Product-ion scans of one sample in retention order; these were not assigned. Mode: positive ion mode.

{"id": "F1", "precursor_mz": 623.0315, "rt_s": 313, "data": [[393.9716,165],[413.9780,111],[415.9733,117],[455.9893,137],[475.9925,185],[477.9892,273],[540.0059,793],[541.0087,96],[558.0152,261],[623.0331,1000]]}

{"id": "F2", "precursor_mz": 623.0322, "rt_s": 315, "data": [[331.9533,89],[393.9715,167],[413.9756,107],[415.9719,124],[455.9872,121],[475.9946,147],[477.9896,278],[540.0060,739],[558.0158,259],[623.0317,1000]]}

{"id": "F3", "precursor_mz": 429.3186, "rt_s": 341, "data": [[85.0293,30],[429.3189,1000]]}

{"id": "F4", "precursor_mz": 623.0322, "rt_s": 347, "data": [[331.9539,93],[393.9711,141],[413.9778,101],[415.9721,116],[455.9868,153],[475.9940,153],[477.9893,245],[540.0061,784],[558.0176,267],[623.0324,1000]]}

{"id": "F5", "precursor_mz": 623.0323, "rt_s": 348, "data": [[393.9719,149],[415.9720,114],[455.9883,150],[475.9936,158],[477.9893,282],[540.0060,794],[558.0171,258],[619.4396,116],[620.4435,189],[623.0317,1000]]}

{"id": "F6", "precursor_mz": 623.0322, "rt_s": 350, "data": [[393.9705,170],[413.9767,114],[415.9717,96],[455.9873,133],[475.9942,164],[477.9895,294],[540.0053,866],[541.0080,89],[558.0175,288],[623.0319,1000]]}

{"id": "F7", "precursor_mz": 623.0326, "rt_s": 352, "data": [[393.9708,121],[413.9760,123],[415.9702,90],[455.9862,121],[475.9943,164],[477.9890,302],[540.0051,724],[541.0101,89],[558.0161,255],[623.0327,1000]]}

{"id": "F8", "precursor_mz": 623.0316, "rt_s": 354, "data": [[393.9703,154],[413.9754,91],[415.9718,124],[455.9875,144],[475.9944,155],[477.9900,297],[540.0062,785],[541.0078,86],[558.0156,240],[623.0323,1000]]}

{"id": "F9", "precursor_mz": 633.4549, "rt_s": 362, "data": [[304.2632,74],[353.2653,221],[354.2703,64],[355.2698,24],[633.4554,1000]]}

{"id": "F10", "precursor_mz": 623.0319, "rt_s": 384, "data": [[393.9695,174],[413.9771,106],[415.9743,97],[455.9876,126],[475.9932,172],[477.9897,262],[540.0057,788],[541.0074,88],[558.0155,264],[623.0313,1000]]}

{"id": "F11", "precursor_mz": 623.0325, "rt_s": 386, "data": [[393.9699,146],[413.9753,134],[415.9719,119],[455.9871,152],[475.9926,165],[477.9895,284],[540.0060,784],[541.0102,101],[558.0159,262],[623.0321,1000]]}

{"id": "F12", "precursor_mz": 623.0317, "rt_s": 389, "data": [[331.9537,93],[393.9695,144],[413.9765,95],[415.9732,112],[455.9860,122],[475.9935,160],[477.9880,278],[540.0067,824],[558.0172,259],[623.0316,1000]]}

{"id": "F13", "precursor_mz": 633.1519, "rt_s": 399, "data": [[225.0446,51],[285.0108,48],[287.0079,70],[299.0643,73],[301.0612,85],[355.0698,49],[356.0688,91],[357.0671,119],[358.0649,43],[633.1501,1000]]}

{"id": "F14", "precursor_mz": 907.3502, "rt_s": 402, "data": [[108.0876,8],[117.0917,16],[175.1333,11],[186.1241,5],[515.1939,7],[907.3510,1000]]}

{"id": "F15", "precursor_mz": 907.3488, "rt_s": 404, "data": [[117.0909,143],[157.1266,60],[331.2053,47],[525.3557,59],[907.3499,1000]]}

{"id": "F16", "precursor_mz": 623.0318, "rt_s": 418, "data": [[393.9716,168],[413.9755,121],[415.9703,115],[455.9885,146],[475.9930,179],[477.9897,313],[540.0062,789],[541.0113,108],[558.0155,280],[623.0319,1000]]}

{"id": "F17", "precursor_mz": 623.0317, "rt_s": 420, "data": [[393.9723,133],[413.9762,121],[415.9730,115],[455.9875,140],[475.9940,162],[477.9892,303],[540.0057,755],[541.0084,85],[558.0153,248],[623.0320,1000]]}

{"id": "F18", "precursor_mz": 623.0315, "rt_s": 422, "data": [[393.9701,155],[413.9759,96],[415.9723,129],[455.9880,158],[475.9928,169],[477.9892,351],[540.0062,840],[541.0049,113],[558.0167,296],[623.0315,1000]]}

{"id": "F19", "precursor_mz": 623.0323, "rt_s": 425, "data": [[393.9704,150],[413.9777,128],[415.9721,105],[455.9881,130],[475.9929,174],[477.9904,264],[540.0059,794],[541.0107,105],[558.0173,265],[623.0323,1000]]}

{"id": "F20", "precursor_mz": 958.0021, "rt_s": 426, "data": [[99.0802,137],[108.0867,96],[115.0748,130],[117.0909,327],[175.1330,281],[186.1247,92],[233.1748,273],[291.2171,152],[583.3967,97],[957.9997,1000]]}

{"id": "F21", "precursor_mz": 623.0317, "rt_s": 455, "data": [[393.9702,186],[413.9748,82],[415.9695,74],[455.9886,155],[475.9937,136],[477.9883,280],[540.0059,825],[541.0078,116],[558.0149,254],[623.0324,1000]]}

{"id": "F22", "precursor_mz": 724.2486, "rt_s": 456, "data": [[108.0866,46],[117.0922,66],[175.1334,52],[186.1247,55],[438.2890,52],[467.3083,52],[525.3505,53],[554.3737,47],[583.3964,54],[724.2482,1000]]}

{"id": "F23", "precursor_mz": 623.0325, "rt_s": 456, "data": [[393.9703,179],[413.9780,84],[415.9723,117],[455.9879,150],[475.9934,169],[477.9886,313],[540.0061,901],[541.0117,101],[558.0170,314],[623.0331,1000]]}

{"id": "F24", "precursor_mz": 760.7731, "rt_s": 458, "data": [[108.0874,43],[115.0763,55],[117.0908,74],[157.1224,63],[175.1328,68],[438.2901,49],[496.3343,43],[525.3503,63],[757.5202,47],[760.7712,1000]]}

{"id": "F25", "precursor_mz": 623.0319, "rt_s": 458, "data": [[393.9709,163],[413.9768,93],[415.9727,86],[455.9880,128],[475.9933,136],[477.9889,273],[540.0051,745],[541.0056,102],[558.0154,231],[623.0323,1000]]}

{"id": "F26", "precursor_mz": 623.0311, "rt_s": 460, "data": [[393.9692,148],[413.9778,127],[415.9711,109],[455.9861,135],[475.9933,160],[477.9882,289],[540.0060,731],[541.0081,102],[558.0178,295],[623.0307,1000]]}

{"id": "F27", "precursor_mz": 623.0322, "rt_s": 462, "data": [[393.9709,133],[413.9770,98],[415.9717,96],[455.9864,159],[475.9944,187],[477.9888,286],[540.0055,796],[541.0071,91],[558.0172,285],[623.0319,1000]]}

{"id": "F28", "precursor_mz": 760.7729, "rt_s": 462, "data": [[117.0923,50],[137.1061,35],[157.1228,40],[175.1326,49],[233.1739,47],[438.2881,33],[467.3062,37],[496.3308,41],[757.2674,39],[760.7712,1000]]}

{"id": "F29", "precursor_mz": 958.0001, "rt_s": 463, "data": [[99.0804,36],[117.0909,48],[157.1238,36],[175.1338,36],[438.2902,45],[467.3075,44],[612.4191,52],[641.4359,42],[670.4565,35],[957.9999,1000]]}

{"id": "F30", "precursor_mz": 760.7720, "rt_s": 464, "data": [[99.0813,41],[115.0751,38],[117.0914,69],[157.1234,43],[175.1330,60],[233.1768,36],[467.3121,36],[525.3528,46],[757.5214,44],[760.7723,1000]]}

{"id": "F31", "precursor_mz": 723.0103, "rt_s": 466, "data": [[117.0913,688],[409.2654,887],[438.2903,679],[467.3112,1000],[496.3303,589],[525.3533,824],[554.3709,799],[583.3901,715],[720.7423,835],[720.9920,775]]}

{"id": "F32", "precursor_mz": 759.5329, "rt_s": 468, "data": [[117.0916,889],[157.1210,667],[175.1328,497],[233.1765,461],[409.2639,445],[438.2888,722],[583.3950,509],[757.0120,797],[757.2649,778],[757.5168,1000]]}

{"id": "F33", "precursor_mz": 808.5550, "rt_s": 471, "data": [[115.0761,50],[117.0920,81],[175.1345,98],[186.1234,45],[380.2491,53],[438.2911,46],[641.4340,49],[725.5173,267],[726.5203,111],[808.5527,1000]]}

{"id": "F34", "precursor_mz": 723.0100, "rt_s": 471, "data": [[117.0920,879],[233.1736,820],[409.2673,1000],[438.2881,906],[467.3098,866],[496.3296,984],[525.3547,850],[554.3727,836],[583.3921,934],[720.7437,909]]}

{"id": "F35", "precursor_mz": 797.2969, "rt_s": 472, "data": [[117.0914,50],[157.1239,46],[175.1343,53],[233.1767,48],[467.3063,37],[793.7868,38],[794.0406,56],[794.2928,52],[794.5388,34],[797.2963,1000]]}

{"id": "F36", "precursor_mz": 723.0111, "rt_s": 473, "data": [[380.2480,571],[409.2695,580],[438.2907,555],[467.3113,595],[496.3324,566],[583.3916,500],[641.4359,620],[720.7441,1000],[720.9971,566],[721.2462,690]]}

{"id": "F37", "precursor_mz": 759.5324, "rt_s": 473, "data": [[117.0910,515],[157.1234,410],[166.1272,393],[395.2547,428],[438.2877,336],[525.3517,371],[757.2679,1000],[757.5193,497],[757.7701,621],[758.0238,387]]}

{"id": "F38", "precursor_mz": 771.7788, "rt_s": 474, "data": [[115.0743,122],[117.0912,187],[157.1227,122],[175.1344,153],[409.2644,135],[467.3099,143],[525.8523,111],[612.4117,109],[768.5226,109],[771.7766,1000]]}

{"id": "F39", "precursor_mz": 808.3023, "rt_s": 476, "data": [[99.0804,43],[117.0915,70],[157.1231,53],[489.3200,43],[525.3439,45],[725.5108,68],[804.8029,45],[805.0447,55],[805.2953,49],[808.3016,1000]]}

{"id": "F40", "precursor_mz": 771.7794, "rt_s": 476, "data": [[117.0906,135],[175.1323,156],[186.1247,85],[233.1759,136],[409.2680,123],[438.3002,86],[496.3289,106],[569.3775,85],[768.2802,96],[771.7759,1000]]}

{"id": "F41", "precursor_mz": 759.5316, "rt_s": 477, "data": [[175.1336,493],[186.1244,475],[438.2889,627],[467.3126,475],[525.3489,661],[554.3688,479],[757.0166,1000],[757.2687,979],[757.5172,838],[757.7698,772]]}

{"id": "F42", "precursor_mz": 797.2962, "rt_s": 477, "data": [[99.0808,43],[117.0909,46],[175.1333,35],[233.1770,33],[431.2825,32],[641.4335,32],[793.7943,32],[794.0410,33],[794.2940,37],[797.2950,1000]]}

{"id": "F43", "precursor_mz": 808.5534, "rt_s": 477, "data": [[117.0906,50],[175.1335,57],[467.3072,37],[583.8903,35],[612.4166,51],[725.5146,40],[786.2957,34],[786.5411,33],[804.7995,34],[808.5525,1000]]}

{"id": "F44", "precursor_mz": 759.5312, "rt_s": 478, "data": [[117.0912,578],[157.1212,403],[175.1319,455],[467.3106,373],[583.3925,352],[757.0157,691],[757.2721,661],[757.5194,1000],[757.7692,564],[758.0168,446]]}

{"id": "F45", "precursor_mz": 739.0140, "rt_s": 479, "data": [[117.0912,298],[233.1759,211],[409.2718,181],[438.2855,206],[724.2498,178],[735.5087,412],[735.7522,267],[736.0040,230],[737.5042,187],[739.0060,1000]]}

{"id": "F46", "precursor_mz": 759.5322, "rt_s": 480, "data": [[115.0762,577],[117.0914,1000],[186.1238,528],[409.2688,528],[496.3283,513],[525.3540,550],[525.8533,532],[757.2700,818],[757.5199,914],[757.7663,558]]}

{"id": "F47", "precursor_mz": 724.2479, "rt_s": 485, "data": [[117.0923,35],[175.1326,29],[380.2478,32],[409.2678,37],[447.2929,24],[525.3523,39],[554.3702,36],[612.9157,25],[720.9921,24],[724.2476,1000]]}

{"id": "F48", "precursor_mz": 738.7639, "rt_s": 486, "data": [[117.0915,160],[175.1339,225],[409.2689,145],[438.2894,152],[467.3119,149],[724.4971,158],[735.2566,301],[735.5032,315],[735.7542,360],[738.7582,1000]]}

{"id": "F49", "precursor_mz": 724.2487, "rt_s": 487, "data": [[175.1337,30],[409.2705,25],[467.3103,23],[496.3290,34],[525.3497,28],[554.3735,22],[583.3922,23],[612.4156,26],[720.9946,22],[724.2471,1000]]}

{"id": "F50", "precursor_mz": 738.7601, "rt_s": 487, "data": [[117.0904,143],[175.1332,137],[186.1247,142],[554.3694,129],[641.4377,129],[735.2533,366],[735.5048,358],[735.7554,239],[736.0064,215],[738.7581,1000]]}

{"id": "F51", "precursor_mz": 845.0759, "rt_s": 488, "data": [[99.0826,81],[115.0773,81],[117.0917,110],[496.3282,85],[797.5490,67],[841.3208,121],[841.5654,119],[841.9172,84],[842.0751,97],[845.0750,1000]]}

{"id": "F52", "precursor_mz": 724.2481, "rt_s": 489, "data": [[117.0914,25],[175.1335,27],[438.2888,27],[496.3303,31],[525.3454,29],[583.3959,31],[612.4142,30],[641.4397,25],[721.2405,27],[724.2473,1000]]}

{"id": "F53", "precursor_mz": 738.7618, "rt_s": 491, "data": [[108.0863,109],[117.0912,114],[175.1332,124],[525.3520,101],[735.2551,311],[735.5031,308],[735.7579,235],[736.0080,138],[736.2629,119],[738.7570,1000]]}

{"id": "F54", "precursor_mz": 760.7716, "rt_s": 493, "data": [[175.1330,26],[409.2647,25],[438.2849,24],[496.3352,27],[525.3478,28],[757.2681,33],[757.5167,47],[757.7764,39],[758.0216,33],[760.7712,1000]]}

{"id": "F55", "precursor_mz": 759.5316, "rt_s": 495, "data": [[117.0915,440],[233.1751,548],[409.2648,571],[525.3531,468],[554.3754,458],[757.0224,927],[757.2653,1000],[757.5198,973],[757.7653,703],[758.0162,654]]}

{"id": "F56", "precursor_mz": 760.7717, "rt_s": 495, "data": [[117.0911,43],[186.1241,26],[525.3508,32],[554.3683,25],[583.3909,23],[612.9145,22],[724.4910,24],[757.2730,29],[757.5264,39],[760.7707,1000]]}

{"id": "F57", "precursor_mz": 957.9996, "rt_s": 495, "data": [[117.0924,27],[409.2690,37],[438.2897,27],[467.3132,26],[496.3283,25],[525.3512,37],[583.3926,29],[612.4161,27],[641.4332,32],[957.9983,1000]]}

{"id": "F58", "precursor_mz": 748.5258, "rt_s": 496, "data": [[108.0864,248],[117.0908,311],[438.2900,224],[467.3121,228],[554.3749,292],[746.0142,530],[746.2615,1000],[746.5133,734],[746.7614,598],[747.0110,385]]}

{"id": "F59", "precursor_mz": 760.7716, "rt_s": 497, "data": [[175.1331,21],[409.2651,21],[438.2859,24],[496.3279,28],[554.3742,20],[757.2687,32],[757.5152,47],[757.7688,28],[758.0165,22],[760.7728,1000]]}

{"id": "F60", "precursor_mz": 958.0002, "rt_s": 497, "data": [[233.1733,24],[438.2878,32],[467.3117,37],[496.3274,36],[525.3545,29],[525.8561,34],[554.3754,26],[612.4119,28],[670.4540,43],[958.0010,1000]]}

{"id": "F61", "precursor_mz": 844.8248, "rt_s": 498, "data": [[117.0932,59],[797.7914,59],[798.2950,60],[808.3062,81],[841.3201,66],[841.5659,122],[841.8254,90],[841.9144,116],[842.0640,77],[844.8275,1000]]}

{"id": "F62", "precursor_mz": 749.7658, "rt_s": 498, "data": [[233.1761,23],[438.2869,25],[496.3305,21],[525.3508,27],[547.3637,21],[612.4156,26],[746.2582,30],[746.5128,38],[746.7571,32],[749.7641,1000]]}

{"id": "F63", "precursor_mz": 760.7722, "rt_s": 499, "data": [[409.2675,21],[496.3278,28],[525.3512,21],[724.5009,21],[750.5129,22],[757.2686,34],[757.5208,54],[757.7727,28],[758.0195,36],[760.7714,1000]]}

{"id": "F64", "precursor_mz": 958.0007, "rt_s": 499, "data": [[117.0910,24],[438.2868,34],[496.3288,63],[525.3549,26],[554.3715,49],[554.8716,30],[583.8971,24],[612.4155,32],[670.4576,25],[957.9996,1000]]}

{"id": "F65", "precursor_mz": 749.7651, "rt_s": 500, "data": [[117.0917,28],[186.1241,19],[489.3252,20],[525.3531,22],[554.3715,24],[641.4402,18],[746.2568,41],[746.5085,52],[746.7616,21],[749.7645,1000]]}

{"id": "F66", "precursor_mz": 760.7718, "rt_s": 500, "data": [[117.0900,23],[175.1322,19],[447.2920,18],[467.3084,22],[627.4207,18],[757.2689,28],[757.5206,39],[757.7629,21],[758.0178,19],[760.7719,1000]]}

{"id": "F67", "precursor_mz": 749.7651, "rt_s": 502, "data": [[99.0810,18],[117.0915,31],[186.1242,24],[409.2680,18],[525.3485,18],[746.2629,38],[746.5099,41],[746.7542,31],[747.0127,30],[749.7646,1000]]}

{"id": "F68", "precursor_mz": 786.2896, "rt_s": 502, "data": [[117.0920,46],[175.1328,43],[467.3090,31],[782.5305,51],[782.7834,76],[783.0361,70],[783.2900,62],[783.5316,55],[783.7925,36],[786.2892,1000]]}

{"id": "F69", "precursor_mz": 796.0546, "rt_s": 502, "data": [[415.9373,252],[438.2910,273],[749.7638,373],[750.0142,343],[750.2624,344],[793.5438,720],[793.7935,1000],[794.0385,792],[794.2924,714],[794.5421,395]]}

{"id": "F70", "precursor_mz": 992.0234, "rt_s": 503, "data": [[117.0897,88],[186.1219,54],[402.2591,59],[409.2756,47],[518.3438,55],[612.4086,57],[612.9230,57],[634.4327,58],[641.4391,66],[992.0220,1000]]}

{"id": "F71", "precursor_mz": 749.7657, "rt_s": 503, "data": [[117.0921,22],[409.2686,30],[525.3505,30],[554.3777,22],[737.5024,21],[746.2617,31],[746.5130,34],[746.7651,42],[747.2581,21],[749.7662,1000]]}

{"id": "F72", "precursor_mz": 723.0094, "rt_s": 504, "data": [[409.2661,704],[438.2874,889],[467.3096,660],[496.3335,639],[554.3721,839],[612.4140,667],[720.4968,649],[720.7440,962],[720.9916,1000],[721.2451,733]]}

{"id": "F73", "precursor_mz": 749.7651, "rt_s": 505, "data": [[117.0926,27],[409.2687,20],[431.2817,22],[438.2884,20],[489.3221,26],[496.3315,26],[746.2591,33],[746.5109,42],[746.7628,42],[749.7648,1000]]}

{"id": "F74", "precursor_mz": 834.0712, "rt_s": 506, "data": [[99.0807,74],[117.0922,98],[525.3485,63],[794.5414,66],[797.5518,87],[830.3190,76],[830.5707,74],[830.8146,86],[831.3188,92],[834.0692,1000]]}

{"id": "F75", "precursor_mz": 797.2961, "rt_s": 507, "data": [[117.0925,28],[525.3525,19],[583.3942,18],[612.4092,21],[671.4563,22],[793.7924,34],[794.0411,35],[794.2905,34],[794.5388,24],[797.2959,1000]]}

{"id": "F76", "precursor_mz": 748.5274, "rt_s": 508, "data": [[117.0920,227],[431.2821,269],[438.2899,412],[525.3543,233],[554.3714,297],[746.0082,475],[746.2637,1000],[746.5105,684],[746.7613,616],[747.0068,371]]}

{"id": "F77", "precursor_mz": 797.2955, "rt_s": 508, "data": [[409.2693,21],[438.2890,25],[583.3909,22],[750.0181,19],[793.5394,19],[793.7960,35],[794.0358,47],[794.2905,43],[794.5432,30],[797.2955,1000]]}

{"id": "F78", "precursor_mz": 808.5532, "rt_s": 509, "data": [[99.0813,64],[117.0909,40],[175.1309,27],[409.2665,33],[469.9706,29],[525.3563,33],[554.3722,37],[641.4391,31],[786.5420,35],[808.5523,1000]]}

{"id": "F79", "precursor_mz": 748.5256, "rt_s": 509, "data": [[117.0915,247],[409.2643,269],[467.3103,297],[469.3109,263],[496.3296,359],[746.0096,667],[746.2626,992],[746.5102,1000],[746.7584,497],[747.0099,295]]}

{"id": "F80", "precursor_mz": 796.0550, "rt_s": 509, "data": [[438.2900,426],[525.3509,371],[671.4471,380],[749.7618,396],[750.0098,352],[793.5371,990],[793.7928,1000],[794.0404,914],[794.2958,869],[794.5381,375]]}

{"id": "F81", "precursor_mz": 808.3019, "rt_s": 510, "data": [[233.1747,35],[438.2916,36],[525.3463,30],[583.3928,35],[664.4339,28],[670.4614,30],[805.0499,61],[805.2966,29],[805.5412,33],[808.3019,1000]]}

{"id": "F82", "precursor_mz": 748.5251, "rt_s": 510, "data": [[402.2593,263],[438.2885,242],[467.3113,310],[554.3715,330],[641.4329,345],[746.0114,585],[746.2620,1000],[746.5110,969],[746.7620,669],[747.0092,362]]}

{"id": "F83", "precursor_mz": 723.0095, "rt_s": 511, "data": [[117.0908,382],[409.2670,563],[467.3107,422],[496.3289,433],[525.3507,400],[720.4911,730],[720.7438,1000],[720.9918,820],[721.2451,803],[721.4946,439]]}

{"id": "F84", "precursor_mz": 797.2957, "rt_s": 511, "data": [[117.0926,28],[233.1756,23],[496.3282,20],[554.3705,20],[670.4529,20],[793.7926,41],[794.0438,35],[794.2881,35],[794.5445,25],[797.2956,1000]]}

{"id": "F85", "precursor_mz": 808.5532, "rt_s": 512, "data": [[117.0914,33],[525.3513,31],[612.9236,32],[786.2841,32],[786.5389,44],[797.5382,31],[804.8051,37],[805.3047,34],[805.5472,43],[808.5532,1000]]}

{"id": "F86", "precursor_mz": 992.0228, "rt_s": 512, "data": [[115.0770,58],[117.0911,59],[175.1350,62],[467.8126,53],[525.8477,63],[612.4171,57],[721.4833,47],[938.6422,62],[969.6656,44],[992.0270,1000]]}

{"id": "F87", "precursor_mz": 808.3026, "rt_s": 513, "data": [[99.0816,34],[117.0918,43],[175.1335,37],[786.2849,32],[804.5505,30],[804.7990,53],[805.0543,44],[805.2982,67],[805.5447,47],[808.3015,1000]]}

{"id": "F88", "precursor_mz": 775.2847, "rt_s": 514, "data": [[760.5215,135],[760.7750,203],[761.0223,118],[771.5225,202],[771.7775,359],[772.0299,482],[772.2796,296],[772.5279,238],[772.7776,101],[775.2817,1000]]}

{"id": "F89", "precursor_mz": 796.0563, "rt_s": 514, "data": [[99.0809,265],[117.0909,247],[467.3081,268],[670.4592,288],[749.7599,391],[793.5444,400],[793.7924,936],[794.0383,1000],[794.2896,559],[794.5424,515]]}

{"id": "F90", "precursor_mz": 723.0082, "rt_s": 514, "data": [[467.3102,599],[493.3254,452],[525.3560,674],[554.3699,544],[612.4147,458],[641.4328,608],[720.4940,813],[720.7442,1000],[720.9969,902],[721.4975,449]]}

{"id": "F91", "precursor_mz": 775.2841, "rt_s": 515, "data": [[760.5249,121],[760.7786,137],[761.0222,144],[771.5295,189],[771.7779,329],[772.0280,449],[772.2781,278],[772.5295,210],[772.7769,185],[775.2827,1000]]}

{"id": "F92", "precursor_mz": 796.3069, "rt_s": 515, "data": [[175.1341,251],[642.9307,269],[749.7571,271],[750.0131,270],[750.5140,272],[793.5336,514],[793.7908,687],[794.0424,1000],[794.2872,884],[794.5475,427]]}

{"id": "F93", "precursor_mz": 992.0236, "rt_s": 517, "data": [[99.0799,72],[467.3098,67],[496.3289,74],[496.8325,36],[554.8873,44],[583.3923,36],[641.4296,55],[670.9667,46],[699.9898,49],[992.0238,1000]]}

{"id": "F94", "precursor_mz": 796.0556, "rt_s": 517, "data": [[117.0909,307],[699.4797,277],[749.5139,286],[750.0168,352],[750.2679,348],[793.5396,600],[793.7928,665],[794.0397,1000],[794.2928,759],[794.5453,470]]}

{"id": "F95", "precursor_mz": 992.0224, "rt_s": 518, "data": [[206.1416,54],[409.2650,69],[431.2870,58],[518.3380,60],[547.3696,54],[576.3814,54],[612.4202,48],[663.4460,69],[699.4653,54],[992.0236,1000]]}

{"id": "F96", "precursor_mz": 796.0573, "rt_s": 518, "data": [[117.0923,273],[409.2744,253],[473.9806,249],[750.0268,288],[750.5131,224],[793.5395,799],[793.7917,874],[794.0412,1000],[794.2911,410],[794.5440,340]]}

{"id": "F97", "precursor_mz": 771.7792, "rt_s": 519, "data": [[99.0806,92],[117.0894,94],[175.1331,120],[233.1736,97],[438.2863,122],[467.3087,104],[584.3986,94],[749.5110,137],[750.0274,97],[771.7793,1000]]}

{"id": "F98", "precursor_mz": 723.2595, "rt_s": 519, "data": [[438.2857,500],[467.3087,609],[496.3311,499],[525.3495,667],[554.8704,500],[641.4382,572],[720.4925,627],[720.7408,696],[720.9940,1000],[721.2432,546]]}

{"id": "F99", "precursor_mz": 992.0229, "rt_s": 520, "data": [[157.1227,54],[438.7943,42],[460.3017,39],[467.3125,60],[525.3526,51],[605.4101,69],[612.4184,42],[787.5585,40],[939.0023,38],[992.0208,1000]]}

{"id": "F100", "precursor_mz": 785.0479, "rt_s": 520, "data": [[175.1354,146],[409.2682,170],[438.2894,153],[467.3179,200],[525.3505,151],[782.5343,545],[782.7817,963],[783.0346,1000],[783.2859,448],[783.5339,312]]}

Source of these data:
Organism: Escherichia coli
Mass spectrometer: impact HD
Preparation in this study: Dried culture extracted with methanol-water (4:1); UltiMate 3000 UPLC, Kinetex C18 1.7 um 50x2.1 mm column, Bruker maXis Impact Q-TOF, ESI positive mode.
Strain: BL21
Extract: methanol-water (4:1)
Title: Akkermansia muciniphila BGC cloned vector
